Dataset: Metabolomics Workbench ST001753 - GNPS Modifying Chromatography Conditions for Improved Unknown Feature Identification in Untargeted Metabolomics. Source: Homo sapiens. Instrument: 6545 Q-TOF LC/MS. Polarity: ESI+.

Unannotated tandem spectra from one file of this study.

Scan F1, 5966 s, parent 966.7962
#Peak m/z	RA
46.0656	100
47.0698	3
73.0762	5
100.1120	19
542.4227	3
613.4834	4
669.4310	3
694.7790	4
793.6357	5
867.7133	3
966.7900	34

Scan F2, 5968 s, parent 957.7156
#Peak m/z	RA
46.0657	18
60.0817	13
74.0979	7
88.1135	2
139.1090	2
154.1299	3
179.1380	3
239.2409	3
243.2063	3
515.3671	4
576.4988	3
577.5038	5
603.5206	3
618.5016	3
628.5235	2
869.4706	2
942.8704	2
957.7100	100

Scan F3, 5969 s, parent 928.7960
#Peak m/z	RA
46.0657	25
59.0611	21
60.0807	15
121.1020	14
261.2191	51
597.4863	46
599.5104	25
601.5150	82
603.5312	38
604.5361	13
611.4644	25
629.4724	34
629.5508	94
631.5573	29
651.5385	20
879.7437	100
880.7382	16
928.8006	93

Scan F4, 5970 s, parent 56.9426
#Peak m/z	RA
41.0394	54
56.9417	100

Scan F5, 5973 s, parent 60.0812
#Peak m/z	RA
43.0180	6
44.0500	100
45.0211	4
45.0572	18
60.0813	12

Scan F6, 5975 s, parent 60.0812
#Peak m/z	RA
42.0331	8
43.0185	5
44.0502	100
45.0578	20
60.0805	18

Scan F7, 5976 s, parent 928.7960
#Peak m/z	RA
121.0991	11
123.1158	15
163.1481	15
261.2185	27
263.2339	16
291.1959	16
575.5012	12
597.4857	44
599.5001	41
601.5143	24
603.5376	13
613.4808	14
629.4708	45
629.5465	44
631.5687	20
879.7406	100
880.7488	23
911.7912	19

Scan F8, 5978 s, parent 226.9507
#Peak m/z	RA
70.9374	5
90.9765	100
91.0116	3
100.1098	7
116.9916	8
121.0480	7
139.9984	8
167.0138	14
167.0898	20

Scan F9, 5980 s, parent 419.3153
#Peak m/z	RA
43.0540	14
44.0573	5
57.0706	55
64.9779	8
65.0375	4
71.0862	87
85.1010	44
149.0225	100
294.7914	5
387.8450	8
419.3126	9

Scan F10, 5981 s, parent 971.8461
#Peak m/z	RA
46.0656	4
74.0970	100
75.0984	7
100.1129	13
835.8187	3
880.7341	3

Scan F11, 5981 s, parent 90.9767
#Peak m/z	RA
44.0501	76
62.9304	5
63.0237	100
65.0400	94
72.0805	18

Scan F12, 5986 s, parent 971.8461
#Peak m/z	RA
60.0817	4
74.0967	100
75.0995	8
100.1126	11

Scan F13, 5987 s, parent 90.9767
#Peak m/z	RA
41.0402	87
46.9875	85
65.0367	18
73.9314	100

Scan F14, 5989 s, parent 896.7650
#Peak m/z	RA
117.0909	3
141.0887	4
184.0702	5
197.0808	4
229.1954	3
507.3753	4
567.7264	3
597.4673	4
598.4894	3
599.4857	3
601.5143	4
602.5142	3
604.5347	4
613.4899	5
739.5699	3
879.7470	13
880.7411	9
896.7601	100

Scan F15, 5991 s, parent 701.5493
#Peak m/z	RA
55.9962	1
184.2286	1
226.9400	3
255.2103	2
291.2654	8
333.2038	22
333.7430	2
334.2049	19
335.0711	1
411.9048	7
441.3766	7
541.0106	2
543.7805	2
577.6293	6
580.3736	2
655.3960	9
681.4759	3
701.5491	100

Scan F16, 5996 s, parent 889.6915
#Peak m/z	RA
46.0648	2
241.1958	2
259.2048	5
260.2076	6
317.2036	3
571.4631	4
572.4749	4
577.5197	3
578.5237	7
591.5320	3
597.4879	2
598.4884	5
603.5330	3
609.4424	2
629.5392	3
854.7300	30
855.7286	4
889.6882	100

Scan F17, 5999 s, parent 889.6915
#Peak m/z	RA
46.0660	2
147.1189	2
259.2026	8
260.2051	3
396.3328	2
572.4757	4
577.5199	3
578.5222	5
591.5305	4
597.4843	2
598.4901	5
599.5002	2
627.5349	2
628.5350	2
629.5379	5
854.7296	27
855.7376	3
889.6886	100

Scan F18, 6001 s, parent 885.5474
#Peak m/z	RA
85.1004	2
275.2038	2
277.2165	4
283.0182	43
284.0246	2
521.2000	2
573.4828	2
574.4857	3
588.4648	3
589.4779	5
590.4904	3
603.5369	2
611.4725	2
612.4706	7
625.5182	4
643.5215	3
868.7073	3
885.5440	100

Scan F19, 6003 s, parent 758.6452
#Peak m/z	RA
46.0658	100
184.0726	49
367.3346	4
369.3484	10

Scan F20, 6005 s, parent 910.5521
#Peak m/z	RA
57.0328	2
99.0797	1
176.1501	2
184.0711	2
277.2141	3
283.0181	24
284.0229	2
333.2014	2
342.3099	1
589.4763	2
599.5004	2
613.4824	3
615.4973	2
628.5347	4
650.5151	8
653.4654	1
893.7177	3
910.5495	100

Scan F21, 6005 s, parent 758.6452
#Peak m/z	RA
46.0658	100
47.0681	3
86.0957	5
184.0723	43
369.3493	6
369.3868	3

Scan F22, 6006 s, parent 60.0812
#Peak m/z	RA
43.0184	17
44.0503	100
45.0573	25
60.0808	22

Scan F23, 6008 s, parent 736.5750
#Peak m/z	RA
46.0657	9
74.0963	3
109.1012	3
263.2362	4
367.2249	5
368.2260	3
437.3599	7
439.3773	68
440.3815	7
463.3784	3
465.3901	5
491.4074	20
519.4393	67
520.4422	8
547.4706	15
549.4886	3
575.4995	3
736.5707	100

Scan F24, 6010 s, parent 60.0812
#Peak m/z	RA
43.0184	3
44.0502	100
45.0575	40
60.0812	30

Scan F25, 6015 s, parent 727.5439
#Peak m/z	RA
97.0989	1
119.0838	2
218.1797	1
221.1748	1
293.2137	1
308.3018	2
347.1578	5
363.2799	2
369.3492	11
369.8208	1
370.3501	10
371.3605	2
515.4133	5
545.7544	2
568.2481	1
579.0099	5
691.1024	1
727.5425	100

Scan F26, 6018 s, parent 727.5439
#Peak m/z	RA
46.0659	6
73.0632	1
81.0688	4
189.1611	3
237.1121	2
245.2220	8
368.2236	2
369.3547	3
370.3577	4
375.2799	1
417.2296	8
453.8824	2
453.9660	2
571.7307	2
588.1968	9
629.4894	4
687.5611	8
727.5429	100

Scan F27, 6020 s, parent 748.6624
#Peak m/z	RA
44.0499	5
47.0610	3
59.0620	5
60.0564	11
60.0814	100
97.1005	4
308.2905	3
369.3511	11
475.3808	4
476.9914	3

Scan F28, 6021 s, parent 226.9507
#Peak m/z	RA
67.0554	6
70.9410	14
73.0372	8
90.9769	100
131.0792	4
137.0953	8
139.8624	8
167.0178	22

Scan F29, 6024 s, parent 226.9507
#Peak m/z	RA
69.0707	4
86.0969	4
90.9764	100
95.0848	21
103.0938	11
109.9596	6
119.0858	11
130.0759	4
137.0076	9
167.0168	21

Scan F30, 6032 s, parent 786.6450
#Peak m/z	RA
60.0823	7
74.0964	17
122.9998	5
184.0721	100
185.0749	4
263.2338	10
311.2595	5
465.3779	5
466.3951	11
487.3800	7
489.3907	19
490.3976	4
491.4065	5
493.4284	5
597.4838	8
599.5084	6
602.5215	7
603.5283	4

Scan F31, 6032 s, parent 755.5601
#Peak m/z	RA
74.0958	7
90.0922	8
161.1296	4
184.0686	9
303.2221	4
319.2199	19
325.2126	4
369.2157	11
506.7535	11
533.1862	3
637.0634	4
687.1106	4
687.5680	100
688.5719	30
692.4082	7

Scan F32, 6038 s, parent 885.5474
#Peak m/z	RA
219.1736	6
220.1707	4
221.0854	3
275.1968	4
283.0174	41
319.2574	2
571.4792	2
575.5034	5
576.5036	8
588.4671	4
589.4838	10
603.5334	7
611.4612	8
612.4675	8
615.4861	2
625.5134	6
868.7076	10
885.5447	100

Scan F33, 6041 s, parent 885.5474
#Peak m/z	RA
135.0810	3
184.0694	4
265.0072	3
275.2004	3
276.1994	4
283.0178	63
573.4864	4
575.4984	9
576.5051	6
588.4705	3
589.4821	6
591.4899	3
603.5366	9
611.4595	3
614.4639	4
625.5247	5
868.7117	3
885.5432	100

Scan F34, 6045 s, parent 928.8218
#Peak m/z	RA
46.0657	14
93.0699	10
163.1084	8
261.2252	10
601.5161	66
602.5188	16
603.5306	27
629.4683	12
629.5496	100
630.5455	13
631.5662	54
651.5394	9
657.5975	9
879.7301	22
882.3934	10
893.7363	9
913.0798	11
928.8323	56

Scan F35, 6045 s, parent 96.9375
#Peak m/z	RA
54.9847	24
55.0535	100
55.0838	3
55.9439	23

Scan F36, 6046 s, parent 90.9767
#Peak m/z	RA
41.0395	27
44.0503	30
46.9870	6
47.0383	9
62.9629	6
63.0223	15
65.0387	100
72.9376	6

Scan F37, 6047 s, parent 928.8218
#Peak m/z	RA
46.0656	9
60.0813	10
248.2468	8
269.2132	8
275.2616	8
293.2119	27
309.2218	12
339.2923	14
601.5185	62
602.5213	12
603.5261	26
629.4794	10
629.5503	100
630.5557	13
631.5609	56
879.7333	15
911.8071	11
928.8281	65

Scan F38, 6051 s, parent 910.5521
#Peak m/z	RA
135.1161	3
203.0525	4
277.2143	19
283.0187	28
284.0208	3
599.5032	14
600.5033	3
611.4642	18
613.4788	33
614.4890	4
615.4975	13
628.5336	3
629.5397	3
637.4799	3
650.5209	9
651.5281	3
893.7255	11
910.5485	100

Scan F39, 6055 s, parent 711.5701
#Peak m/z	RA
46.0658	100
47.0696	7
343.2239	10
369.3481	7
370.3525	5
711.5668	84

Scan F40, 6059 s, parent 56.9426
#Peak m/z	RA
41.0379	24
42.0107	45
56.9427	100

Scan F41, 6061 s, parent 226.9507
#Peak m/z	RA
43.0543	13
80.9494	8
84.0831	10
90.9765	100
121.1022	8
151.8679	23
167.0172	28
196.8669	6
197.0293	19
199.1466	8

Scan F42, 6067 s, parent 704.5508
#Peak m/z	RA
64.9781	2
69.0680	1
184.0744	14
287.2718	5
333.2098	1
335.2124	2
336.2064	5
370.3165	4
370.3553	1
419.3102	2
425.1190	4
566.7237	2
569.4005	2
616.3858	3
671.2862	1
672.1921	6
704.5505	100

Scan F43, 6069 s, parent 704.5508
#Peak m/z	RA
64.9747	2
71.0849	2
184.0722	9
185.0721	7
193.1223	4
226.9478	5
240.2327	4
282.2788	9
334.1307	2
335.2045	2
369.3578	8
370.3481	4
430.9060	7
548.3580	6
646.3638	1
651.5292	3
666.4036	2
704.5522	100

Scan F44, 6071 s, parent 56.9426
#Peak m/z	RA
55.9348	100
55.9633	1
56.9410	17
56.9642	14
57.0431	9

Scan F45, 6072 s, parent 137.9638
#Peak m/z	RA
51.9395	50
80.0483	28
81.9378	13
96.8967	10
97.0044	100
97.0431	6
120.0791	44
121.0868	96
123.0700	56

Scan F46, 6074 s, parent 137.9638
#Peak m/z	RA
79.0545	16
80.0476	24
96.9379	15
106.0034	100
111.0069	73

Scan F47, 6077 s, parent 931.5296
#Peak m/z	RA
46.0660	4
60.0823	4
137.1257	3
266.9787	2
286.9875	7
293.2047	2
294.2130	2
304.9996	3
603.5350	6
604.5333	8
622.4907	2
631.4912	9
632.4958	15
654.5542	2
882.7587	3
913.7257	2
914.7265	2
931.5281	100

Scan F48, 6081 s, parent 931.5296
#Peak m/z	RA
88.1128	4
109.0992	3
226.9516	6
286.9883	15
532.4006	3
603.5276	4
604.5323	9
620.5222	3
629.4791	6
630.3979	3
630.4780	5
631.4960	4
632.4911	6
633.5623	4
653.5477	3
654.5547	4
896.7253	4
931.5260	100

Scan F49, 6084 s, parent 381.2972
#Peak m/z	RA
46.0650	42
81.0656	30
90.9748	42
131.0844	35
190.1648	19
213.0386	5
217.1862	14
234.9244	55
294.3004	48
381.2944	100

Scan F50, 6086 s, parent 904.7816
#Peak m/z	RA
100.1145	16
243.2107	15
261.2198	29
275.1969	13
283.2042	15
287.2349	12
573.4857	30
577.5206	37
578.5253	14
587.4628	18
599.5037	26
605.4732	15
627.5331	100
628.5367	34
631.4930	31
855.7435	70
856.7454	19
869.7328	30

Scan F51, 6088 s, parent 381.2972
#Peak m/z	RA
97.0986	14
101.0583	100
101.0969	4
121.0483	34
121.0631	77
121.9520	21
143.0804	46
187.1190	10
210.1393	36
210.1742	4
225.2156	67
225.2636	5
244.9144	16
291.1211	23
381.3019	89

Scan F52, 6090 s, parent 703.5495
#Peak m/z	RA
64.9770	12
81.0291	9
158.9593	7
184.0699	12
187.0674	3
269.1298	4
335.2019	3
362.9232	7
369.0305	2
391.1513	4
430.9017	3
567.8340	4
601.3877	3
607.3851	2
620.9901	4
623.3988	6
634.8973	2
703.5535	100

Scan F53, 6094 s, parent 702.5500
#Peak m/z	RA
121.1002	4
134.9702	1
294.2115	2
333.1985	7
334.2044	3
362.9244	6
405.1687	2
421.1288	2
430.9101	7
471.2954	1
524.7995	5
563.4354	4
600.3824	1
604.8571	1
613.5586	1
621.0325	2
656.3884	2
702.5499	100

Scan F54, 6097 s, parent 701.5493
#Peak m/z	RA
173.1294	1
184.0728	2
195.0989	1
205.0798	5
208.2042	3
333.2038	13
371.0391	2
429.0256	2
563.4454	3
577.4068	5
587.6903	2
636.2578	2
637.7936	3
659.9604	2
669.1948	2
701.5444	100

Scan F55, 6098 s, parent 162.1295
#Peak m/z	RA
44.0501	58
45.0341	35
59.9303	26
60.0430	10
60.9304	9
72.0811	100
83.9298	6
97.9385	35
98.9374	8
100.1127	79
100.9544	12
101.9576	33
102.9543	8
104.0575	13
118.0684	20
118.1219	46
133.0895	14
162.1277	29

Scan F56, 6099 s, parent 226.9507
#Peak m/z	RA
43.0548	8
81.0702	3
90.9768	100
147.0787	6
167.0203	12
196.9721	6
197.0285	6

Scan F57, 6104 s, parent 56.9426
#Peak m/z	RA
41.0382	63
56.9421	100

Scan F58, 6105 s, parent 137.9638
#Peak m/z	RA
43.0193	100
43.0414	7
51.9401	38
56.0483	44
56.9787	13
82.9959	28
93.0705	12
96.9366	24
106.0271	56
121.9964	26

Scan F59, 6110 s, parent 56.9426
#Peak m/z	RA
55.9350	100
55.9636	2
56.0138	4
56.9353	17
56.9424	19
56.9650	8

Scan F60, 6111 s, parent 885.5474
#Peak m/z	RA
46.0664	4
178.1675	6
276.2061	3
283.0162	30
307.2211	3
564.4709	3
574.4825	3
575.4948	8
576.4946	3
587.4590	6
588.3436	3
603.5249	8
623.3063	4
625.5146	5
729.7668	4
770.5291	4
851.0147	3
885.5448	100
